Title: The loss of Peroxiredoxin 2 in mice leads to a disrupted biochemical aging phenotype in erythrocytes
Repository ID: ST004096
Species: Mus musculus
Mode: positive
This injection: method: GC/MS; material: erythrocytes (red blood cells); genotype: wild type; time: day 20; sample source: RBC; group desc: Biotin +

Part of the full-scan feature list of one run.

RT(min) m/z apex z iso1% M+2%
5.12 191.1 5.1e5 - - -
5.31 281.2 3.1e5 1 33 17
5.31 146.6 4.3e5 - - -
5.31 133.1 3.0e5 1 10 -
5.32 91.1 3.8e6 - - -
5.32 92.1 2.6e6 1 8 1
5.32 147.1 1.3e6 - - -
5.32 148.1 1.1e6 - - -
5.32 77.0 4.9e5 - - -
5.32 65.1 4.7e5 - - -
5.32 90.1 3.4e5 - - -
5.32 78.0 3.4e5 - - -
5.32 105.1 3.3e5 - - -
5.32 188.2 3.1e5 1 19 -
5.39 241.1 3.0e5 - - -
5.42 73.0 4.9e6 1 12 11
5.42 221.1 1.5e6 1 25 13
5.42 147.1 1.4e6 1 16 13
5.42 248.1 8.0e5 1 13 12
5.42 225.1 5.9e5 1 12 5
5.42 336.1 4.4e5 1 21 19
5.42 72.2 4.0e5 - - -
5.42 151.1 3.9e5 - - -
5.42 261.2 3.5e5 1 23 25
5.45 126.1 1.5e6 1 15 -
5.45 71.1 7.4e5 - - -
5.45 56.1 6.5e5 - - -
5.45 70.1 4.8e5 - - -
5.45 84.1 4.4e5 1 12 -
5.45 99.1 4.4e5 - - -
5.56 73.0 3.7e6 1 9 -
5.56 221.1 1.9e6 - - -
5.56 225.1 1.3e6 1 24 14
5.56 222.1 5.2e5 - - -
5.56 248.1 4.7e5 1 20 9
5.62 198.2 3.1e5 1 16 -
5.63 146.1 3.1e5 - - -
5.63 192.1 7.5e5 1 21 10
5.63 72.1 5.5e5 - - -
5.63 77.0 5.4e5 - - -
5.63 73.0 6.8e6 1 8 6
5.63 147.1 3.1e6 1 18 9
5.63 103.0 7.2e5 1 11 2
5.63 151.1 6.7e5 - - -
5.63 174.1 6.1e5 1 18 17
5.63 100.0 3.1e5 - - -
5.70 100.2 8.0e5 1 7 -
5.78 206.7 3.0e5 - - -
5.79 211.1 3.1e5 1 17 8
5.81 174.1 9.9e5 1 13 5
5.98 188.7 3.8e5 - - -
5.98 146.3 3.3e5 - - -
5.99 147.1 1.9e6 1 17 7
5.99 189.2 6.2e5 - - -
5.99 171.1 2.9e5 - - -
5.99 74.1 2.9e5 - - -
6.18 312.2 9.6e5 - - -
6.18 165.1 4.9e5 - - -
6.18 281.1 4.4e5 - - -
6.18 311.1 3.0e5 - - -
6.19 299.1 1.7e8 1 23 12
6.19 314.1 2.2e7 1 24 11
6.19 133.0 1.2e7 1 14 28
6.19 283.1 9.2e6 1 26 14
6.19 207.1 8.5e6 1 22 20
6.19 211.0 8.3e6 1 16 7
6.19 191.0 5.5e6 - - -
6.19 297.0 5.0e6 - - -
6.19 225.1 3.9e6 1 21 -
6.19 296.1 2.7e6 - - -
6.19 59.1 2.1e6 1 8 27
6.19 295.3 1.9e6 - - -
6.19 189.1 1.9e6 - - -
6.19 192.1 1.7e6 - - -
6.19 181.0 1.5e6 1 16 -
6.19 195.1 1.3e6 1 22 24
6.19 137.0 1.3e6 1 14 12
6.19 227.1 1.2e6 1 16 5
6.19 206.2 1.1e6 - - -
6.19 71.1 1.1e6 - - -
6.19 190.1 1.0e6 - - -
6.19 294.5 9.8e5 - - -
6.19 177.0 7.7e5 - - -
6.19 293.5 7.7e5 - - -
6.19 179.0 7.4e5 - - -
6.19 164.9 7.2e5 - - -
6.19 281.7 6.8e5 - - -
6.19 57.1 6.1e5 - - -
6.19 267.1 5.2e5 - - -
6.19 183.1 5.2e5 1 15 9
6.19 120.1 4.9e5 - - -
6.19 163.1 4.6e5 - - -
6.19 114.3 4.5e5 - - -
6.19 78.1 4.3e5 - - -
6.19 223.0 4.2e5 - - -
6.19 116.1 4.0e5 - - -
6.19 224.0 3.9e5 - - -
6.19 292.9 3.9e5 - - -
6.19 222.2 3.8e5 - - -
6.19 292.0 3.5e5 - - -
